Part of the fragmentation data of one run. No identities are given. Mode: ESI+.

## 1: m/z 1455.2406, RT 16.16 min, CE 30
  812.934(867)
  269.952(777)
  184.074(999)

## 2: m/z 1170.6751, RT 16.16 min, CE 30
  695.385(574)
  613.306(999)
  531.224(357)
  475.179(384)
  427.253(395)
  407.119(355)
  159.120(272)
  133.064(366)

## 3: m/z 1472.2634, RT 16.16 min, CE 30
  1204.792(119)
  616.576(213)
  615.567(999)
  393.204(109)
  392.296(109)
  325.275(350)
  184.073(135)
  157.899(87)

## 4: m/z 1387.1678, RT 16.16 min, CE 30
  442.143(800)
  231.105(720)
  230.924(725)
  184.074(999)

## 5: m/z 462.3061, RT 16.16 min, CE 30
  282.977(788)
  123.080(778)
  118.067(702)
  102.127(920)
  99.043(779)
  88.112(870)
  57.070(999)

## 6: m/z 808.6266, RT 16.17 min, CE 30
  808.626(999)
  582.776(7)
  199.850(7)
  184.073(51)

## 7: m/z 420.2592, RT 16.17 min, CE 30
  285.561(860)
  125.453(801)
  115.787(999)
  112.395(850)
  99.044(911)
  82.080(776)
  59.060(944)

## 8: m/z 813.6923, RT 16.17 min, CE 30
  185.077(26)
  184.073(999)
  125.000(22)
  86.097(26)

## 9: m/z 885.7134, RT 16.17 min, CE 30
  703.567(473)
  447.504(357)
  214.840(314)
  184.074(415)
  162.040(999)

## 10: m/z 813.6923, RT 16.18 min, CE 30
  430.121(32)
  185.077(50)
  184.073(999)
  86.096(32)

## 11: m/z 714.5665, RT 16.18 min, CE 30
  557.708(284)
  538.964(337)
  499.609(306)
  262.955(278)
  250.254(415)
  245.058(276)
  173.081(422)
  124.895(271)
  113.060(999)

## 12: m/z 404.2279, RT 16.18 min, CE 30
  151.076(301)
  88.112(999)
  80.138(344)
  68.108(339)

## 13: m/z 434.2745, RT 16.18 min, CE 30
  324.110(413)
  198.996(417)
  97.065(462)
  88.112(999)
  72.104(383)
  63.969(459)
  59.060(564)

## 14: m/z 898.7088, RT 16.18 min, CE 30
  345.593(772)
  184.073(999)

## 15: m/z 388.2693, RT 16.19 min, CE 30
  263.201(266)
  88.112(999)
  74.483(247)
  70.582(216)
  67.317(260)

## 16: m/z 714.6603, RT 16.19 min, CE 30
  673.898(622)
  457.536(536)
  250.252(828)
  205.810(557)
  190.173(527)
  173.080(584)
  113.060(999)

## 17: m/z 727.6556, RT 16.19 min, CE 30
  181.023(999)
  147.735(853)
  143.289(856)
  128.459(872)
  119.980(923)

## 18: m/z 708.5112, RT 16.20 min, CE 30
  664.455(67)
  663.452(436)
  608.392(69)
  607.393(715)
  552.332(107)
  551.328(878)
  495.266(999)
  439.203(133)
  289.238(65)
  281.033(68)
  258.084(65)
  200.174(66)
  164.149(56)
  75.878(55)

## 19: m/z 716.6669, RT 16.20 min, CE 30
  392.292(169)
  326.277(103)
  325.273(999)
  307.299(42)
  294.316(60)
  149.132(23)
  135.117(44)
  121.101(39)
  109.101(31)
  107.085(21)
  97.101(35)
  97.065(21)
  95.085(53)
  83.085(40)
  81.070(40)

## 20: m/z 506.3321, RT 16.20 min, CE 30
  463.401(322)
  414.216(319)
  267.714(303)
  224.188(296)
  88.112(999)
  59.060(370)

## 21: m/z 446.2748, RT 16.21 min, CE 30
  102.127(424)
  88.112(999)
  83.086(209)
  59.061(379)

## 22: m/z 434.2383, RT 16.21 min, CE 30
  240.680(245)
  101.322(243)
  88.112(999)
  86.168(275)
  65.152(266)
  59.121(246)
  59.060(481)

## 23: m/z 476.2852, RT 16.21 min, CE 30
  433.212(441)
  433.134(461)
  384.743(474)
  375.374(422)
  305.268(484)
  300.899(454)
  182.835(401)
  154.191(449)
  88.112(928)
  59.060(999)

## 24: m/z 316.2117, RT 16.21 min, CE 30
  316.208(941)
  165.389(847)
  111.044(979)
  88.112(999)

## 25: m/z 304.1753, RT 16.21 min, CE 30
  72.633(945)
  69.415(999)
  68.108(960)

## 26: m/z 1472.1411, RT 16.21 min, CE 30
  852.560(404)
  615.570(999)
  292.166(355)
  184.075(578)

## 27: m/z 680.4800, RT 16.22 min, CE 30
  282.597(999)
  236.206(799)
  168.498(811)

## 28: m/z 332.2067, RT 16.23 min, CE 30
  169.087(703)
  153.898(694)
  142.864(595)
  88.112(999)

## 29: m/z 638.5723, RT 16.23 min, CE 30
  471.884(999)
  290.080(702)
  88.112(974)
  83.086(677)
  70.894(749)

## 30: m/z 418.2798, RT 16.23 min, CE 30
  215.128(260)
  88.112(999)
  80.943(320)
  74.096(473)
  68.949(306)
  66.062(321)
  59.061(617)

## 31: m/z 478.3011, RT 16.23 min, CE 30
  220.804(44)
  99.044(46)
  88.112(999)
  59.060(65)

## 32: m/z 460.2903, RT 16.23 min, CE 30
  383.315(633)
  284.216(295)
  159.065(724)
  119.085(551)
  102.128(433)
  99.045(288)
  88.112(999)
  74.096(303)
  59.060(394)

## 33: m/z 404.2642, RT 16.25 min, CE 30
  211.936(261)
  123.079(269)
  88.112(999)
  76.986(259)

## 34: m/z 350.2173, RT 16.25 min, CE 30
  131.932(916)
  79.235(999)
  78.144(950)
  71.709(942)

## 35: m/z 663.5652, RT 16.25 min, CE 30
  608.390(27)
  607.388(210)
  594.399(21)
  552.333(76)
  551.328(534)
  496.270(144)
  495.359(40)
  495.266(999)
  440.206(38)
  439.203(243)
  383.140(48)
  321.007(26)
  203.189(22)

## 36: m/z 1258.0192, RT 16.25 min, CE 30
  669.995(999)
  169.797(942)

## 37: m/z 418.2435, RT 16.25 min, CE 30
  107.418(302)
  88.112(999)
  59.060(497)

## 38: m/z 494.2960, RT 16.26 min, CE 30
  140.712(678)
  103.481(584)
  82.523(568)
  59.060(999)

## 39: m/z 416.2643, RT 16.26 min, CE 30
  361.660(291)
  102.127(347)
  88.112(999)
  74.096(274)
  59.060(324)
  56.038(260)

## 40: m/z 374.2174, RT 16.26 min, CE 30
  164.833(381)
  88.112(999)
  74.096(579)
  55.919(421)

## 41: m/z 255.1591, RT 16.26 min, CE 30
  195.139(999)
  179.071(707)
  154.951(679)
  59.935(770)

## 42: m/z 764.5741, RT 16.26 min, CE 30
  751.071(78)
  721.512(428)
  623.534(104)
  601.562(140)
  463.979(84)
  193.228(83)
  164.009(393)
  120.966(195)
  102.128(999)
  87.037(80)

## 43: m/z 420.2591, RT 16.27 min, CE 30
  398.907(804)
  303.357(724)
  72.647(644)
  59.061(999)
  50.394(675)

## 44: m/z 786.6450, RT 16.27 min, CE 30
  645.585(133)
  588.578(137)
  467.094(67)
  250.252(590)
  238.252(106)
  189.934(68)
  184.073(999)
  148.192(70)
  114.062(80)
  95.086(80)

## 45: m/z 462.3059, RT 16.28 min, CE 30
  130.992(387)
  106.981(371)
  102.128(719)
  97.065(621)
  88.112(999)

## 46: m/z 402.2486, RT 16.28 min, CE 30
  222.981(436)
  102.127(733)
  88.112(999)
  59.060(400)

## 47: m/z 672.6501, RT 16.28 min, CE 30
  210.184(381)
  133.086(789)
  97.101(559)
  89.060(999)

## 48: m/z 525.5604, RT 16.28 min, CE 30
  327.200(490)
  177.111(314)
  133.086(999)
  89.060(960)
  88.112(309)
  59.061(316)

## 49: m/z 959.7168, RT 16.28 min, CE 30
  360.415(84)
  354.359(62)
  322.346(79)
  273.195(70)
  233.148(65)
  230.150(98)
  204.193(104)
  204.170(999)
  187.145(211)
  174.934(70)
  133.098(74)
  126.129(64)
  116.071(60)

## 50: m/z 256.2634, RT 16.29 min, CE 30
  256.263(999)
  194.009(135)
  191.404(121)
  72.228(99)
  56.855(114)
  56.142(118)

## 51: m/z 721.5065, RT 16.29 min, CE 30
  567.657(999)
  545.848(901)
  186.638(727)
  118.564(960)
  103.963(991)
  98.141(900)

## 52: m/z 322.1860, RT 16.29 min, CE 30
  233.249(885)
  153.437(933)
  142.128(999)
  57.254(924)
  51.588(891)

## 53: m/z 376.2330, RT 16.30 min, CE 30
  247.146(369)
  239.270(347)
  169.088(326)
  152.122(363)
  99.044(434)
  88.112(999)
  59.060(471)

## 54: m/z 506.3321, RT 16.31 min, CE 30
  353.345(388)
  320.624(415)
  197.870(424)
  176.573(385)
  88.112(999)
  59.870(383)

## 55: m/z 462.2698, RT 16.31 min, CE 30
  247.234(465)
  102.128(730)
  95.188(447)
  88.112(999)
  61.263(619)
  56.377(578)
  52.712(487)

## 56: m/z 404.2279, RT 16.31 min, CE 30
  120.109(393)
  113.059(421)
  102.128(455)
  88.112(999)
  59.061(460)

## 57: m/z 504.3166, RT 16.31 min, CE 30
  355.758(389)
  88.112(999)
  86.069(387)
  79.933(353)
  59.060(491)

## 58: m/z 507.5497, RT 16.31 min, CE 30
  445.174(502)
  174.120(554)
  89.941(553)
  88.112(999)
  85.100(605)
  68.931(516)
  59.060(843)

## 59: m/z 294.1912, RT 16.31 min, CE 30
  119.282(999)
  80.793(921)

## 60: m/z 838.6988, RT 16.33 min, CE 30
  552.380(21)
  186.078(208)
  185.077(321)
  184.073(999)
  125.001(33)

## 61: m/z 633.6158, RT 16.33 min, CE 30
  480.993(920)
  224.015(958)
  70.921(999)

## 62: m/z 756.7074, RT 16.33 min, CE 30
  615.570(999)
  117.683(292)
  85.101(510)

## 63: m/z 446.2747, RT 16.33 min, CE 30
  435.432(365)
  102.127(494)
  99.858(273)
  88.112(999)
  77.082(381)
  50.912(281)

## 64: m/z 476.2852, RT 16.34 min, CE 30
  446.223(718)
  316.276(694)
  136.906(723)
  59.060(999)

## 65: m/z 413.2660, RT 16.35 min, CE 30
  413.271(999)
  301.141(689)
  148.295(190)
  50.280(225)

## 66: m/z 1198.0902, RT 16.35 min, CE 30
  1143.357(67)
  611.544(156)
  610.540(999)
  565.088(82)
  535.096(81)
  468.319(67)
  300.819(66)

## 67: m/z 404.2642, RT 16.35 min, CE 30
  341.266(614)
  308.423(558)
  110.925(452)
  99.325(519)
  98.736(440)
  88.112(999)
  72.396(422)
  51.582(441)

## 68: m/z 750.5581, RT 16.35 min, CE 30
  253.205(43)
  237.141(45)
  184.074(135)
  88.112(999)

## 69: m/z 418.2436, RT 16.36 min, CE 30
  236.242(358)
  183.358(346)
  152.547(410)
  88.112(999)
  60.969(386)
  53.411(348)

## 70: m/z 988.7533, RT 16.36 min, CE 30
  988.751(999)
  804.507(111)
  714.254(90)
  430.411(98)
  415.268(102)

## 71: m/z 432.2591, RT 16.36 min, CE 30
  392.330(247)
  100.961(255)
  97.080(247)
  88.112(999)
  82.047(287)
  62.009(226)

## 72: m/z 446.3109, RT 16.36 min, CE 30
  223.065(401)
  155.107(378)
  88.112(999)
  59.061(525)

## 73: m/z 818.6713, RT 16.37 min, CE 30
  688.134(181)
  638.607(999)
  620.599(247)
  286.275(217)
  268.265(593)
  250.253(292)
  192.013(142)
  184.074(426)

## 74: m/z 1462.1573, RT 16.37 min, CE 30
  604.575(132)
  603.571(999)
  578.556(97)
  577.555(868)
  321.317(32)
  308.296(23)
  199.119(23)
  184.074(56)

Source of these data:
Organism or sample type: Caenorhabditis elegans
Acquired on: Thermo Orbitrap ID-X Tribrid
Medium: NGM plates with OP50, 51 mM NaCl
Method: positive mode lipidomics, C18
Genotype: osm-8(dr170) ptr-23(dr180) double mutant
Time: day 1 adult
Material: whole worms (day 1 adults)
Run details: sample source: C.Elegans tissue
Data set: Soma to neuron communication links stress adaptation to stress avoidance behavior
